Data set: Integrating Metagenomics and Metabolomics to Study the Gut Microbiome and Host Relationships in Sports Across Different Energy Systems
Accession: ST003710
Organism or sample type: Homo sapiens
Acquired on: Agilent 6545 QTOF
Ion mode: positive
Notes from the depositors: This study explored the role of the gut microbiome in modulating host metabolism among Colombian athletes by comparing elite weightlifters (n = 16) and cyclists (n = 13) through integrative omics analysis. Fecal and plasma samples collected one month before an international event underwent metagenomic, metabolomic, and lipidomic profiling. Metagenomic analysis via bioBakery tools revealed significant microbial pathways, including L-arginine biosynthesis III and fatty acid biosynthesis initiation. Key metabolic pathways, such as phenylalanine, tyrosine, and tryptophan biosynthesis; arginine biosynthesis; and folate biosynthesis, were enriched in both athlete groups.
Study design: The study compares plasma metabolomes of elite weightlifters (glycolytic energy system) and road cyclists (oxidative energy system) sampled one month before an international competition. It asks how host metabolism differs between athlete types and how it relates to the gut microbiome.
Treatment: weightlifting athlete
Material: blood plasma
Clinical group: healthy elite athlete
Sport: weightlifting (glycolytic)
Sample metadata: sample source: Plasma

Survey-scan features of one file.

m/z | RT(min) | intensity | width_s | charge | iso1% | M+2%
93.984 | 0.12 | 1.8e3 | 5 | - | - | -
222.113 | 0.45 | 1.5e3 | 12 | - | - | -
99.958 | 0.46 | 1.6e3 | 22 | - | - | -
118.943 | 0.50 | 2.3e3 | 6 | - | - | -
85.945 | 0.51 | 5.0e3 | 4 | - | - | -
84.938 | 0.51 | 3.0e3 | 4 | - | - | -
101.940 | 0.51 | 2.6e3 | 3 | - | - | -
60.995 | 0.53 | 3.1e3 | 3 | - | - | -
117.935 | 0.53 | 2.6e3 | 4 | - | - | -
136.931 | 0.53 | 1.6e3 | 3 | - | - | -
140.951 | 0.53 | 1.4e3 | 4 | - | - | -
56.965 | 0.55 | 8.4e3 | 3 | - | - | -
68.999 | 0.55 | 8.3e3 | 3 | - | - | -
110.071 | 0.55 | 6.0e3 | 3 | - | - | -
959.966 | 0.56 | 4.7e3 | 5 | - | - | -
280.092 | 0.60 | 8.8e3 | 3 | - | - | -
80.948 | 0.60 | 7.9e3 | 4 | - | - | -
207.014 | 0.60 | 7.1e3 | 4 | - | - | -
412.973 | 0.61 | 7.9e3 | 4 | - | - | -
175.119 | 0.61 | 1.7e3 | 6 | - | - | -
965.206 | 0.63 | 8.9e3 | 3 | - | - | -
146.118 | 0.63 | 7.4e3 | 3 | - | - | -
204.025 | 0.63 | 7.2e3 | 3 | - | - | -
390.991 | 0.63 | 6.2e3 | 4 | - | - | -
389.974 | 0.63 | 5.2e3 | 5 | - | - | -
369.011 | 0.63 | 4.8e3 | 5 | - | - | -
132.003 | 0.63 | 3.0e3 | 5 | - | - | -
405.947 | 0.63 | 2.6e3 | 4 | - | - | -
682.064 | 0.64 | 6.6e3 | 4 | - | - | -
959.198 | 0.64 | 5.7e3 | 3 | - | - | -
241.155 | 0.64 | 5.0e3 | 3 | - | - | -
158.118 | 0.64 | 4.8e3 | 3 | - | - | -
85.029 | 0.64 | 4.8e3 | 4 | - | - | -
145.049 | 0.64 | 4.4e3 | 3 | - | - | -
485.359 | 0.64 | 4.0e3 | 4 | - | - | -
135.045 | 0.64 | 3.2e3 | 4 | - | - | -
101.059 | 0.64 | 3.0e3 | 6 | - | - | -
367.992 | 0.64 | 2.9e3 | 6 | - | - | -
126.030 | 0.64 | 2.6e3 | 4 | - | - | -
98.097 | 0.64 | 2.1e3 | 5 | - | - | -
